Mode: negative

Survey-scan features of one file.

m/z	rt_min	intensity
638.633	18.73	2.0e0
262.848	18.74	1.7e1
173.868	18.76	2.7e1
206.971	18.76	1.8e1
145.925	18.76	1.4e1
716.609	18.76	3.0e0
103.916	18.76	1.4e1
308.848	18.76	4.1e0
387.776	18.76	3.0e0
160.891	18.80	1.0e1
162.979	18.81	2.0e1
144.899	18.81	4.1e0
152.898	18.83	1.7e1
104.926	18.83	5.1e0
429.798	18.83	5.1e0
146.901	18.83	4.1e0
118.937	18.83	3.0e0
379.781	18.84	6.1e0
100.930	18.84	4.1e0
508.711	18.84	2.0e0
134.988	18.85	1.0e1
294.824	18.86	3.0e0
146.937	18.87	2.9e1
105.936	18.87	8.1e0
100.930	18.87	4.1e0
162.889	18.88	1.4e1
134.858	18.89	4.1e0
103.917	18.90	1.4e1
615.685	18.90	5.1e0
497.749	18.91	3.0e0
116.927	18.92	1.4e1
156.891	18.92	7.1e0
289.790	18.92	2.0e0
183.012	18.93	2.6e1
178.975	18.93	1.2e1
190.925	18.94	2.1e1
219.857	18.94	4.5e0
130.883	18.94	4.5e0
101.939	18.95	1.0e1
173.869	18.96	2.0e1
103.921	18.96	1.0e1
180.894	18.96	7.1e0
560.652	18.97	2.0e0
101.933	18.98	6.1e0
134.984	18.98	1.4e1
100.926	18.98	4.1e0
138.012	18.98	2.0e0
183.012	18.99	2.0e1
162.898	18.99	1.4e1
142.897	18.99	3.0e0
160.894	19.01	1.0e1
194.902	19.02	3.0e0
115.921	19.03	6.1e0
134.868	19.03	4.1e0
190.926	19.03	2.1e1
145.927	19.04	1.1e1
129.875	19.04	5.1e0
217.859	19.05	1.2e1
152.898	19.05	9.1e0
229.016	19.05	6.1e0
307.846	19.06	1.2e1
164.888	19.06	6.1e0
519.746	19.06	3.0e0
210.946	19.08	7.1e0
151.915	19.09	4.1e0
352.838	19.09	9.1e0
160.890	19.10	8.1e0
148.922	19.10	4.1e0
152.888	19.11	7.5e0
136.908	19.11	4.1e0
174.940	19.11	2.0e0
206.972	19.12	1.6e1
158.891	19.12	8.1e0
101.941	19.12	7.1e0
146.938	19.13	1.9e1
103.918	19.14	1.4e1
163.927	19.14	4.1e0
795.516	19.14	2.0e0
183.010	19.14	1.7e1
655.652	19.14	3.0e0
112.983	19.16	5.1e0
496.723	19.16	4.1e0
194.910	19.16	2.0e0
162.892	19.17	1.0e1
156.887	19.17	5.3e0
105.935	19.18	7.1e0
100.952	19.18	3.0e0
162.978	19.19	2.6e1
100.927	19.19	7.1e0
174.874	19.19	6.9e0
184.900	19.19	4.1e0
656.689	19.19	4.1e0
118.991	19.20	1.1e1
235.914	19.20	6.1e0
129.874	19.20	3.0e0
178.979	19.20	7.8e0
146.933	19.21	2.0e1
173.873	19.22	1.8e1
134.861	19.22	5.1e0
208.839	19.22	2.0e0
206.975	19.23	1.7e1
134.985	19.23	1.2e1
267.813	19.23	2.0e0
102.945	19.24	2.6e1
150.912	19.25	4.6e0
190.867	19.25	3.0e0
116.926	19.25	1.4e1
178.972	19.25	1.0e1
234.901	19.25	6.1e0
566.680	19.25	3.0e0
164.888	19.26	6.1e0
162.888	19.27	1.2e1
115.914	19.27	5.1e0
541.682	19.28	2.0e0
100.927	19.29	3.0e0
173.869	19.30	1.2e1
146.892	19.30	5.1e0
620.024	19.30	4.1e0
102.948	19.31	2.9e1
161.877	19.31	5.1e0
300.890	19.31	3.0e0
162.983	19.31	1.8e1
103.917	19.31	1.1e1
105.931	19.31	4.9e0
190.926	19.35	2.0e1
250.828	19.35	2.0e0
104.923	19.36	3.0e0
165.896	19.37	5.1e0
180.897	19.37	4.9e0
103.948	19.37	4.1e0
134.983	19.39	1.8e1
174.874	19.39	8.1e0
616.718	19.39	2.0e0
369.840	19.39	2.0e0
387.786	19.40	2.0e0
161.897	19.41	5.1e0
156.898	19.45	1.0e1
